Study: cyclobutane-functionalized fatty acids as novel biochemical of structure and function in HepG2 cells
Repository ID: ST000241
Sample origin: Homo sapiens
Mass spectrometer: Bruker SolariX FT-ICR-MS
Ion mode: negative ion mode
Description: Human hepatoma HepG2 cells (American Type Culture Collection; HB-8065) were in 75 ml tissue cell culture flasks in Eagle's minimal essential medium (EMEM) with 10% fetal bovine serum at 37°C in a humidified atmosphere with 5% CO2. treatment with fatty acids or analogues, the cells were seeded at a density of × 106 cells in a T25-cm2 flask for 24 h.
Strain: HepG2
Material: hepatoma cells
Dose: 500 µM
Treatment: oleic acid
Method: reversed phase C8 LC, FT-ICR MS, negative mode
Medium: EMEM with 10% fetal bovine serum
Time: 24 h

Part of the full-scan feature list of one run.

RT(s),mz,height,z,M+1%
1313,1082.838,4.8e5,1,62
1314,595.557,8.5e6,1,40
1314,297.278,7.5e6,1,19
1314,1056.824,8.1e5,1,66
1314,198.529,4.7e5,3,39
1314,596.571,2.6e5,-,-
1314,596.545,1.5e5,-,-
1327,720.523,1.5e5,-,-
1329,806.559,3.2e5,-,-
1330,779.546,1.7e5,-,-
1332,297.278,3.4e5,-,-
1332,804.537,2.3e5,-,-
1334,804.577,2.1e5,-,-
1335,719.519,2.7e5,-,-
1341,778.543,3.6e5,-,-
1341,830.592,1.6e5,-,-
1348,745.534,2.4e5,-,-
1352,297.278,1.9e5,-,-
1385,820.502,1.5e5,-,-
1387,819.498,2.8e5,-,-
1388,881.496,1.3e5,-,-
1392,856.586,1.4e5,-,-
1394,774.511,2.7e5,-,-
1397,806.560,2.2e5,-,-
1398,748.497,2.4e5,-,-
1399,956.535,2.0e5,-,-
1402,775.515,1.4e5,-,-
1406,907.510,2.9e5,1,44
1409,745.486,2.0e5,-,-
1410,804.537,1.4e5,-,-
1414,831.575,7.3e5,-,-
1414,778.543,2.3e5,-,-
1415,797.515,3.6e5,-,-
1417,857.497,9.6e5,1,62
1418,798.519,2.0e5,-,-
1423,883.511,6.0e6,1,53
1423,294.525,3.2e5,3,57
1424,1767.965,1.3e5,-,-
1425,806.479,2.9e5,1,53
1429,833.497,7.7e5,1,53
1429,832.493,7.4e5,-,-
1434,850.539,1.9e5,1,84
1434,760.475,1.6e5,-,-
1437,871.512,3.2e5,1,70
1437,876.553,1.6e5,-,-
1440,807.578,1.4e5,-,-
1441,745.487,1.5e5,-,-
1443,984.564,1.6e5,-,-
1444,909.525,5.1e5,1,49
1447,782.480,4.0e5,1,48
1447,733.535,2.3e5,1,51
1447,747.503,1.4e5,-,-
1452,808.494,8.6e5,1,45
1452,554.470,2.0e5,-,-
1452,773.535,1.6e5,-,-
1454,773.516,2.1e6,1,45
1454,859.512,2.0e6,1,51
1455,922.586,4.9e5,1,60
1455,732.467,3.8e5,1,38
1456,737.480,2.4e5,-,-
1458,295.197,6.1e5,-,-
1458,759.484,2.1e5,-,-
1459,736.477,4.9e5,-,-
1461,799.531,1.4e5,-,-
1463,758.481,5.0e5,-,-
1463,1771.993,4.4e5,1,105
1463,885.526,1.6e7,1,50
1463,295.197,9.1e5,3,46
1463,760.542,2.7e5,1,45
1463,953.510,1.7e5,-,-
1464,442.787,2.2e5,2,55
1466,836.516,4.8e5,1,42
1468,784.495,4.4e5,1,56
1468,1748.003,2.4e5,1,104
1468,899.541,1.6e5,-,-
1469,906.591,2.8e5,1,59
1470,287.196,5.7e5,3,47
1471,430.786,1.5e5,2,45
1471,861.528,9.7e6,1,50
1472,1724.011,2.4e5,1,101
1473,764.497,1.9e5,-,-
1477,744.548,2.1e5,-,-
1478,834.487,2.5e5,-,-
1480,873.527,6.7e5,1,59
1480,837.517,1.5e5,-,-
1480,911.541,4.9e5,1,65
1480,563.332,2.2e5,-,-
1480,834.530,2.1e5,1,51
1480,860.523,1.8e5,-,-
1481,278.188,1.6e5,3,63
1481,835.491,1.4e5,-,-
1482,834.509,2.9e6,1,52
1482,747.502,9.8e5,1,46
1485,1038.609,1.7e5,-,-
1485,899.542,1.7e5,-,-
1486,1012.594,2.5e5,1,58
1487,762.491,1.3e6,1,50
1488,773.517,2.3e5,1,59
1491,788.505,5.6e6,1,47
1491,262.852,2.9e5,3,54
1494,913.556,4.5e5,1,56
1494,295.869,3.8e5,-,-
1494,1677.018,2.6e5,1,99
1495,711.506,1.9e5,-,-
1497,712.478,3.0e5,-,-
1498,955.526,2.3e5,1,51
1499,887.542,1.8e7,1,54
1499,295.869,1.0e6,3,52
1499,1776.022,4.0e5,1,96
1499,443.795,2.8e5,2,45
1499,443.776,1.6e5,-,-
1499,800.526,1.6e5,-,-
1499,671.069,1.4e5,-,-
1500,1653.024,2.7e5,1,111
1500,713.481,1.4e5,-,-
1501,1699.020,2.2e5,1,109
1502,582.501,1.7e6,1,35
1502,1627.006,1.9e5,-,-
1502,599.491,1.5e5,-,-
1503,1655.030,1.9e5,-,-
1504,270.188,1.5e5,3,54
1505,810.510,2.7e6,1,50
1505,246.179,2.9e5,-,-
1506,254.851,4.8e5,-,-
1506,950.615,2.5e5,1,63
1506,738.462,1.7e5,-,-
1507,901.556,3.4e5,1,51
1507,875.543,3.3e5,1,63
1509,738.492,6.6e6,1,41
1509,760.497,2.4e6,1,39
1509,246.179,3.9e5,3,42
1510,255.186,5.3e5,-,-
1510,1525.979,3.7e5,-,-
1511,1503.969,5.4e5,1,94
1511,1575.980,1.4e5,-,-
1511,287.868,1.4e5,3,50
1512,863.543,2.6e6,1,55
1513,1529.989,1.9e6,1,90
1513,1526.981,3.2e5,-,-
1513,1629.022,2.9e5,1,62
1513,1467.030,2.6e5,-,-
1513,510.059,1.4e5,3,80
1514,764.506,2.6e7,1,49
1514,254.851,1.5e6,3,44
1514,382.271,3.7e5,2,46
1514,832.491,2.2e5,1,70
1514,382.257,2.1e5,2,53
1514,1655.038,1.8e5,-,-
1514,152.913,1.6e5,-,-
1514,1524.038,1.5e5,1,106
1514,1531.064,1.5e5,-,-
1515,637.493,5.3e5,-,-
1515,687.507,2.9e5,-,-
1515,611.479,2.6e5,-,-
1516,1551.989,3.1e5,1,116
1517,581.517,2.7e5,1,31
1517,584.517,1.4e5,-,-
1518,1468.033,2.5e5,-,-
1518,746.497,1.6e5,-,-
1518,1454.967,1.5e5,-,-
1519,1656.043,1.7e5,-,-
1520,852.555,5.7e5,-,-
1520,724.315,4.6e5,1,25
1520,1479.972,2.4e5,1,93
1522,786.511,2.7e6,1,46
1523,1066.638,1.3e6,1,56
1523,688.479,1.2e6,1,42
1523,853.558,3.4e5,1,34
1523,638.497,2.6e5,-,-
1523,1269.703,2.1e5,1,68
1523,836.525,1.2e6,1,53
1523,915.572,4.9e5,-,-
1523,1501.974,1.7e5,-,-
1525,1040.624,5.5e5,1,56
1525,690.485,1.9e5,-,-
1526,714.493,8.3e6,1,44
1526,238.178,4.8e5,3,40
1526,1502.977,1.8e5,-,-
1526,824.526,1.6e5,-,-
1527,889.558,3.6e6,1,53
1527,246.851,4.6e5,-,-
1527,775.532,2.6e5,1,41
1527,296.541,1.9e5,3,53
1527,1417.017,1.7e5,-,-
1527,748.536,1.3e5,-,-
1528,714.478,5.9e5,1,52
1528,916.575,2.9e5,-,-
1528,1429.961,2.3e5,1,118
1528,663.508,2.3e5,-,-
1529,714.517,2.6e5,-,-
1529,1506.986,2.2e5,-,-
1529,726.493,2.2e5,-,-
1529,1632.043,1.8e5,-,-
1529,1605.021,1.6e5,-,-
1530,1527.996,2.6e5,1,70
1531,687.484,3.5e5,1,38
1531,856.586,2.2e5,-,-
1531,1277.762,2.1e5,-,-
1531,917.578,1.3e5,-,-
1531,752.507,9.5e5,1,52
